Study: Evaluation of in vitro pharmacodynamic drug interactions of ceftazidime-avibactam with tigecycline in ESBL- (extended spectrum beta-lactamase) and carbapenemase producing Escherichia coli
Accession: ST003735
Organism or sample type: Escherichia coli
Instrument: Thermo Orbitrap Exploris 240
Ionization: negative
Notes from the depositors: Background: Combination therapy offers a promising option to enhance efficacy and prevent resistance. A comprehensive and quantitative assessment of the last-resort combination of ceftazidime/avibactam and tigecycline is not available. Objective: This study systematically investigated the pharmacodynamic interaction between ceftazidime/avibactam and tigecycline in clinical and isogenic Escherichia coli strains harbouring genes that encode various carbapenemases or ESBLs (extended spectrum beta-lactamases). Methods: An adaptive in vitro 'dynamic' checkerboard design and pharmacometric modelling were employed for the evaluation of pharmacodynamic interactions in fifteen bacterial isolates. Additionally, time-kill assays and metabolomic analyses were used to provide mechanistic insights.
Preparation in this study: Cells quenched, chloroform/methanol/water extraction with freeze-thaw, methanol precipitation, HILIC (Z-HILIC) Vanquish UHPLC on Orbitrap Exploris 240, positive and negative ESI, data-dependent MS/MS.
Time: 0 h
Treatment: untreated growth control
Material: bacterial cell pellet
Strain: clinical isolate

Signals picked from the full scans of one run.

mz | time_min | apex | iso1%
257.8194 | 7.68 | 1.9e6 | -
255.8223 | 7.68 | 1.8e6 | -
201.0257 | 7.68 | 1.1e6 | -
141.0171 | 7.68 | 1.1e6 | -
259.8164 | 7.68 | 6.6e5 | -
217.0032 | 7.68 | 4.5e5 | -
158.8470 | 7.68 | 4.0e5 | -
156.9911 | 7.68 | 3.1e5 | -
219.8456 | 7.68 | 3.0e5 | -
180.0880 | 7.68 | 2.4e5 | -
221.8426 | 7.68 | 2.2e5 | -
146.0461 | 7.68 | 1.9e5 | -
178.8233 | 7.68 | 1.7e5 | -
258.8191 | 7.68 | 1.3e5 | -
170.8287 | 7.68 | 1.3e5 | -
132.8680 | 7.69 | 1.1e6 | -
167.8369 | 7.69 | 1.7e5 | -
235.9738 | 7.69 | 1.5e5 | -
261.8925 | 7.69 | 1.4e5 | -
240.9698 | 7.69 | 1.4e5 | -
253.8269 | 7.69 | 1.3e5 | -
195.8110 | 7.70 | 2.2e6 | -
159.9057 | 7.70 | 9.4e5 | -
234.9760 | 7.70 | 1.3e5 | -
189.8616 | 7.70 | 1.3e5 | -
206.9747 | 7.70 | 1.1e5 | -
164.8398 | 7.71 | 2.2e6 | -
61.0182 | 7.71 | 1.7e6 | -
183.9311 | 7.71 | 8.8e5 | 12
256.8222 | 7.71 | 1.2e5 | -
60.0174 | 7.72 | 2.2e6 | -
194.9061 | 7.72 | 2.7e5 | -
170.8297 | 7.72 | 1.9e5 | -
269.1033 | 7.72 | 1.5e5 | 30
179.9558 | 7.73 | 1.5e5 | -
61.0182 | 7.74 | 1.8e6 | -
203.0233 | 7.74 | 1.8e5 | -
500.6579 | 7.74 | 1.5e5 | -
174.8397 | 7.74 | 1.3e5 | -
300.9682 | 7.75 | 1.8e5 | -
134.8948 | 7.76 | 1.1e6 | -
166.8354 | 7.76 | 9.1e5 | -
276.9781 | 7.76 | 2.8e5 | -
172.8425 | 7.76 | 1.5e5 | -
336.8988 | 7.76 | 1.2e5 | -
128.8923 | 7.77 | 2.3e6 | -
60.0173 | 7.77 | 2.2e6 | -
313.9087 | 7.77 | 1.4e5 | -
311.9124 | 7.77 | 1.3e5 | -
278.9751 | 7.77 | 1.2e5 | -
132.8680 | 7.78 | 9.5e5 | -
314.9056 | 7.78 | 2.1e5 | 21
61.0182 | 7.79 | 1.6e6 | -
60.0174 | 7.80 | 1.7e6 | -
117.0195 | 7.80 | 1.5e6 | -
252.9418 | 7.80 | 2.3e5 | -
198.9546 | 7.81 | 7.0e5 | -
133.0523 | 7.81 | 2.4e5 | -
197.9582 | 7.81 | 1.8e5 | -
117.0194 | 7.82 | 2.3e6 | -
83.0252 | 7.83 | 7.3e5 | -
75.0088 | 7.86 | 5.9e5 | -
187.0978 | 7.86 | 3.4e5 | 10
70.9462 | 7.86 | 1.3e5 | -
145.0508 | 7.87 | 3.0e5 | 8
173.0821 | 7.87 | 2.8e5 | 10
159.0665 | 7.87 | 1.7e5 | 11
83.0252 | 7.88 | 8.2e5 | -
131.0352 | 7.88 | 3.5e5 | -
73.0296 | 7.89 | 5.7e5 | -
173.8314 | 7.89 | 1.8e5 | -
99.0089 | 7.89 | 1.2e5 | -
112.9858 | 7.90 | 4.5e5 | -
165.8375 | 7.92 | 1.5e6 | -
75.0088 | 7.92 | 6.4e5 | -
116.0355 | 7.92 | 3.0e5 | -
88.0041 | 7.92 | 2.1e5 | -
98.0249 | 7.92 | 1.4e5 | -
128.8923 | 7.93 | 2.0e6 | -
258.9212 | 7.93 | 3.8e5 | -
135.0760 | 7.93 | 1.2e5 | -
330.9193 | 7.94 | 7.1e5 | 24
312.9086 | 7.94 | 5.3e5 | -
276.9318 | 7.94 | 3.3e5 | -
329.9230 | 7.94 | 2.0e5 | -
102.0198 | 7.95 | 4.9e5 | -
288.9091 | 7.95 | 1.1e5 | -
210.9318 | 7.96 | 5.1e5 | -
171.8344 | 7.96 | 4.2e5 | -
276.9781 | 7.96 | 2.9e5 | 17
87.0089 | 7.96 | 2.1e5 | -
209.9344 | 7.96 | 1.3e5 | -
132.0304 | 7.96 | 1.1e5 | -
208.9348 | 7.97 | 1.3e6 | -
166.8368 | 7.97 | 5.0e5 | -
300.9683 | 7.97 | 1.4e5 | -
142.0512 | 7.97 | 1.2e5 | -
162.8426 | 7.98 | 2.2e6 | -
164.8398 | 7.98 | 2.0e6 | -
159.9057 | 7.98 | 1.0e6 | 5
167.8347 | 7.98 | 8.6e5 | 5
166.8352 | 7.98 | 7.2e5 | -
136.8919 | 7.98 | 3.8e5 | -
187.0726 | 7.98 | 3.3e5 | -
194.9061 | 7.98 | 3.0e5 | -
269.2124 | 7.98 | 2.4e5 | 21
185.0570 | 7.98 | 2.1e5 | -
179.9558 | 7.98 | 1.8e5 | -
192.9588 | 7.98 | 1.3e5 | -
156.9911 | 7.99 | 8.7e5 | -
176.8264 | 7.99 | 8.5e5 | -
186.9249 | 7.99 | 4.7e5 | -
176.9813 | 7.99 | 2.7e5 | -
135.8950 | 7.99 | 1.8e5 | -
206.9747 | 7.99 | 1.6e5 | -
261.8134 | 7.99 | 1.4e5 | -
146.0461 | 7.99 | 1.1e5 | -
89.0245 | 8.00 | 1.3e6 | 4
132.8681 | 8.00 | 1.2e6 | -
108.9021 | 8.00 | 5.4e5 | -
110.8992 | 8.00 | 4.1e5 | -
219.8456 | 8.00 | 3.5e5 | -
136.8634 | 8.00 | 3.3e5 | -
221.8426 | 8.00 | 2.2e5 | -
258.8191 | 8.00 | 1.9e5 | -
253.8271 | 8.00 | 1.8e5 | -
129.0559 | 8.00 | 1.6e5 | -
119.9472 | 8.00 | 1.4e5 | -
297.2436 | 8.00 | 1.3e5 | -
176.8369 | 8.00 | 1.2e5 | -
201.0257 | 8.01 | 1.6e6 | 11
116.9727 | 8.01 | 2.5e5 | -
123.9023 | 8.01 | 2.1e5 | -
234.9760 | 8.01 | 2.1e5 | -
101.0245 | 8.01 | 1.5e5 | -
102.0562 | 8.01 | 1.2e5 | -
334.6946 | 8.01 | 1.2e5 | -
240.9698 | 8.03 | 1.8e5 | -
179.0383 | 8.03 | 1.7e5 | -
158.9891 | 8.04 | 2.3e6 | -
221.0308 | 8.04 | 4.4e5 | -
299.0026 | 8.05 | 2.6e5 | -
396.9801 | 8.06 | 2.4e5 | 23
118.9309 | 8.07 | 1.5e5 | -
132.9466 | 8.08 | 2.4e6 | 3
328.9007 | 8.08 | 8.6e5 | 7
622.8311 | 8.08 | 3.3e5 | 14
412.8624 | 8.08 | 1.1e5 | -
408.9120 | 8.08 | 1.1e5 | -
646.8757 | 8.09 | 1.9e6 | 17
338.9296 | 8.09 | 1.4e6 | 8
436.9067 | 8.09 | 1.4e6 | 9
426.8780 | 8.09 | 8.6e5 | 10
434.9485 | 8.09 | 6.2e5 | 11
524.8546 | 8.09 | 5.1e5 | 11
632.8600 | 8.09 | 4.6e5 | 21
240.9524 | 8.09 | 4.1e5 | -
532.9252 | 8.09 | 3.3e5 | -
454.9180 | 8.09 | 3.1e5 | 9
630.9018 | 8.09 | 1.9e5 | 23
356.9416 | 8.09 | 1.8e5 | -
650.8713 | 8.09 | 1.5e5 | -
128.9597 | 8.09 | 1.2e5 | -
314.8851 | 8.09 | 1.1e5 | -
534.8833 | 8.10 | 6.8e5 | 10
336.9714 | 8.10 | 6.3e5 | 12
744.8525 | 8.10 | 6.2e5 | 19
159.9925 | 8.10 | 2.3e5 | -
842.8292 | 8.10 | 2.0e5 | 31
494.9569 | 8.10 | 1.9e5 | 25
552.8947 | 8.10 | 1.8e5 | -
730.8371 | 8.10 | 1.7e5 | 26
230.9235 | 8.10 | 1.6e5 | -
720.8078 | 8.10 | 1.4e5 | 26
156.9638 | 8.12 | 4.6e5 | -
159.9654 | 8.12 | 1.8e5 | -
156.9876 | 8.14 | 5.5e5 | -
238.9941 | 8.15 | 3.2e5 | 7
61.0181 | 8.17 | 2.1e6 | -
420.9330 | 8.17 | 1.1e5 | -
65.0146 | 8.18 | 1.2e5 | -
61.0183 | 8.19 | 2.0e6 | -
61.0181 | 8.20 | 1.9e6 | -
212.1155 | 8.20 | 1.2e5 | -
61.9884 | 8.21 | 9.6e5 | -
221.0309 | 8.21 | 4.4e5 | 6
235.9738 | 8.21 | 2.6e5 | -
179.0383 | 8.21 | 1.6e5 | 7
352.2135 | 8.21 | 1.5e5 | 22
61.0181 | 8.22 | 2.0e6 | -
127.0014 | 8.23 | 3.6e5 | 5
61.0181 | 8.25 | 1.8e6 | -
179.0383 | 8.26 | 1.2e5 | -
123.9022 | 8.30 | 2.2e5 | -
136.8634 | 8.30 | 1.2e5 | -
61.0181 | 8.31 | 2.0e6 | -
89.0245 | 8.31 | 9.1e5 | -
217.0032 | 8.32 | 6.4e5 | -
132.8680 | 8.32 | 5.5e5 | -
61.9884 | 8.33 | 2.0e6 | -
83.0251 | 8.33 | 7.2e5 | -
143.9916 | 8.33 | 1.1e5 | -
136.8634 | 8.34 | 1.5e5 | -
61.9884 | 8.36 | 2.3e6 | -
146.9661 | 8.36 | 6.2e5 | -
162.9401 | 8.36 | 4.1e5 | -
127.0014 | 8.36 | 3.3e5 | -
61.0182 | 8.38 | 1.9e6 | -
123.9022 | 8.38 | 2.6e5 | -
73.0296 | 8.39 | 2.8e5 | -
137.1047 | 8.39 | 2.3e5 | -
136.8634 | 8.39 | 1.7e5 | -
146.9661 | 8.47 | 1.1e6 | -
180.9238 | 8.47 | 1.7e5 | -
136.8634 | 8.50 | 1.7e5 | -
125.9005 | 8.50 | 1.1e5 | -
146.9661 | 8.51 | 1.3e6 | -
137.1047 | 8.53 | 2.3e5 | -
123.9022 | 8.54 | 2.7e5 | -
61.0182 | 8.55 | 1.9e6 | -
132.8680 | 8.61 | 7.6e5 | -
170.8335 | 8.61 | 6.4e5 | 6
136.8634 | 8.63 | 2.0e5 | -
61.0182 | 8.65 | 1.8e6 | -
89.0245 | 8.65 | 7.1e5 | -
73.0296 | 8.65 | 3.0e5 | -
170.8334 | 8.66 | 1.0e6 | -
134.8651 | 8.66 | 3.9e5 | -
134.8948 | 8.66 | 1.6e5 | -
146.9661 | 8.67 | 1.4e6 | -
137.1047 | 8.67 | 2.3e5 | -
89.0245 | 8.68 | 7.6e5 | -
125.0181 | 8.68 | 1.2e5 | 6
156.9910 | 8.70 | 2.1e6 | -
61.0182 | 8.70 | 1.9e6 | -
136.8633 | 8.70 | 1.8e5 | -
83.0252 | 8.71 | 4.7e5 | -
134.8663 | 8.71 | 2.1e5 | -
208.9348 | 8.71 | 1.4e5 | -
132.8680 | 8.72 | 8.3e5 | -
168.8365 | 8.72 | 8.1e5 | -
174.8292 | 8.72 | 2.5e5 | -
170.8334 | 8.73 | 1.3e6 | 5
155.0020 | 8.73 | 2.8e5 | -
134.8948 | 8.73 | 2.6e5 | -
89.0245 | 8.77 | 7.1e5 | -
119.9471 | 8.77 | 2.3e5 | -
180.9237 | 8.77 | 1.2e5 | -
83.0252 | 8.78 | 6.0e5 | -
221.0308 | 8.79 | 2.2e6 | -
265.0750 | 8.79 | 1.8e6 | 8
116.9726 | 8.79 | 7.1e5 | -
85.0295 | 8.79 | 3.2e5 | -
159.0777 | 8.79 | 1.9e5 | -
352.2134 | 8.79 | 1.6e5 | -
258.1824 | 8.79 | 1.4e5 | -
299.0066 | 8.79 | 1.1e5 | -
61.0181 | 8.80 | 2.3e6 | -
320.9971 | 8.80 | 5.8e5 | -
472.0039 | 8.80 | 1.6e5 | -
470.9879 | 8.80 | 1.3e5 | -
141.0389 | 8.81 | 1.1e6 | -
403.0006 | 8.81 | 9.8e5 | -
140.9933 | 8.81 | 9.7e5 | -
485.0034 | 8.81 | 8.5e5 | -
141.0128 | 8.82 | 2.2e6 | -
116.9726 | 8.82 | 2.0e6 | -
61.2263 | 8.82 | 1.6e6 | -
141.0115 | 8.82 | 8.0e5 | -
365.0320 | 8.82 | 4.0e5 | -
282.9757 | 8.82 | 3.7e5 | -
427.0191 | 8.82 | 1.9e5 | -
345.0158 | 8.82 | 1.8e5 | -
305.0109 | 8.83 | 1.2e6 | -
444.9851 | 8.83 | 1.2e6 | -
118.9696 | 8.83 | 6.9e5 | -
364.9793 | 8.83 | 5.0e5 | -
446.9822 | 8.83 | 4.7e5 | -
305.0985 | 8.83 | 4.3e5 | -
772.9965 | 8.83 | 2.6e5 | -
172.9581 | 8.83 | 2.5e5 | -
117.2576 | 8.83 | 2.2e5 | -
141.0395 | 8.84 | 2.1e6 | -
872.0361 | 8.84 | 8.5e5 | -
831.0349 | 8.84 | 8.1e5 | -
526.9880 | 8.84 | 7.9e5 | -
608.9906 | 8.84 | 7.1e5 | -
865.0278 | 8.84 | 5.5e5 | -
636.0427 | 8.84 | 4.8e5 | -
690.9933 | 8.84 | 4.6e5 | -
141.0100 | 8.84 | 4.2e5 | -
749.0316 | 8.84 | 4.1e5 | -
605.0038 | 8.84 | 4.0e5 | -
276.9919 | 8.84 | 3.7e5 | -
76.2562 | 8.84 | 3.7e5 | -
223.0665 | 8.84 | 2.8e5 | -
198.9757 | 8.84 | 2.3e5 | -
155.0327 | 8.84 | 1.8e5 | -
362.9825 | 8.85 | 1.7e6 | -
783.0252 | 8.85 | 1.4e6 | 18
358.9953 | 8.85 | 5.1e5 | -
523.0009 | 8.85 | 4.5e5 | -
117.2585 | 8.85 | 3.2e5 | -
867.0183 | 8.85 | 1.8e5 | -
140.9941 | 8.87 | 2.1e6 | -
70.3380 | 8.87 | 1.5e6 | -
280.9786 | 8.87 | 7.9e5 | -
790.0332 | 8.87 | 6.7e5 | -
283.0287 | 8.87 | 4.6e5 | -
96.7576 | 8.87 | 4.1e5 | -
528.9847 | 8.87 | 3.0e5 | -
137.7594 | 8.87 | 2.1e5 | -
797.5428 | 8.87 | 1.3e6 | -
838.5442 | 8.89 | 1.4e6 | -
756.0392 | 8.89 | 1.4e6 | -
447.0352 | 8.89 | 4.5e5 | -
635.0400 | 8.90 | 2.1e6 | -
387.0137 | 8.90 | 1.4e6 | -
879.5458 | 8.90 | 1.1e6 | -
831.5368 | 8.90 | 5.2e5 | -
554.0401 | 8.90 | 5.0e5 | -
96.7576 | 8.90 | 4.4e5 | -
850.0219 | 8.90 | 3.4e5 | -
881.0487 | 8.90 | 3.0e5 | -
469.0076 | 8.91 | 9.2e5 | -
386.9234 | 8.91 | 6.9e5 | -
756.5411 | 8.91 | 6.0e5 | -
79.4495 | 8.91 | 5.1e5 | -
440.9983 | 8.91 | 5.0e5 | -
76.2564 | 8.91 | 4.5e5 | -
387.0000 | 8.91 | 3.9e5 | -
633.0010 | 8.91 | 2.8e5 | -
387.0479 | 8.92 | 6.3e5 | -
551.0045 | 8.92 | 5.2e5 | -
305.0386 | 8.92 | 5.1e5 | -
129.0057 | 8.92 | 2.6e5 | -
158.9392 | 8.93 | 3.6e5 | -
790.5351 | 8.93 | 3.2e5 | -
222.9744 | 8.93 | 2.7e5 | -
539.0215 | 8.93 | 2.5e5 | -
210.0078 | 8.93 | 2.4e5 | -
656.9965 | 8.93 | 2.0e5 | -
469.0121 | 8.94 | 7.1e5 | -
141.0397 | 8.95 | 2.0e6 | -
140.9715 | 8.95 | 2.7e5 | -
143.0239 | 8.95 | 2.4e5 | -
305.0948 | 8.96 | 6.7e5 | -
172.9581 | 8.96 | 3.1e5 | -
82.0031 | 8.96 | 2.2e5 | -
830.0738 | 8.96 | 2.1e5 | -
768.0200 | 8.97 | 2.6e5 | -
738.9993 | 8.97 | 2.1e5 | -
127.9966 | 8.97 | 1.9e5 | -
584.0659 | 8.98 | 8.5e5 | -
666.0689 | 8.98 | 5.3e5 | -
304.9529 | 8.98 | 4.6e5 | -
386.9262 | 8.98 | 4.1e5 | -
390.0011 | 8.98 | 3.6e5 | -
574.9934 | 8.98 | 3.0e5 | -
420.0604 | 8.99 | 1.3e6 | -
502.0631 | 8.99 | 1.1e6 | -
170.0437 | 8.99 | 7.1e5 | -
256.0538 | 8.99 | 5.8e5 | -
649.0090 | 8.99 | 5.2e5 | -
416.0534 | 8.99 | 4.9e5 | -
334.0499 | 8.99 | 3.3e5 | -
748.0715 | 8.99 | 3.0e5 | -
580.0587 | 8.99 | 2.9e5 | -
727.0185 | 8.99 | 2.6e5 | -
338.0570 | 9.00 | 9.2e5 | -
88.0405 | 9.00 | 5.4e5 | -
498.0559 | 9.00 | 5.0e5 | -
492.9905 | 9.00 | 2.0e5 | -
155.0326 | 9.00 | 1.9e5 | -
528.9848 | 9.00 | 1.8e5 | -
222.9760 | 9.00 | 1.7e5 | -
92.0476 | 9.01 | 1.3e6 | -
731.0117 | 9.01 | 3.4e5 | -
141.0038 | 9.02 | 1.4e5 | -
126.9822 | 9.02 | 1.2e5 | -
61.0182 | 9.03 | 2.0e6 | -
140.9953 | 9.03 | 9.6e5 | -
387.1329 | 9.03 | 2.7e5 | -
554.0069 | 9.03 | 1.3e5 | -
567.0060 | 9.04 | 7.9e5 | 15
196.9945 | 9.04 | 4.4e5 | -
809.0220 | 9.04 | 2.3e5 | -
410.9877 | 9.04 | 1.8e5 | -
802.0138 | 9.04 | 1.2e5 | -
263.0126 | 9.04 | 1.2e5 | -
141.0139 | 9.05 | 1.4e6 | -
143.9916 | 9.05 | 1.1e6 | -
656.9963 | 9.05 | 2.9e5 | -
427.0190 | 9.05 | 2.5e5 | -
65.0146 | 9.05 | 2.1e5 | -
826.0183 | 9.05 | 1.2e5 | -
241.0807 | 9.06 | 3.1e5 | -
472.0039 | 9.06 | 1.9e5 | -
509.0216 | 9.06 | 1.7e5 | -
470.9878 | 9.06 | 1.4e5 | -
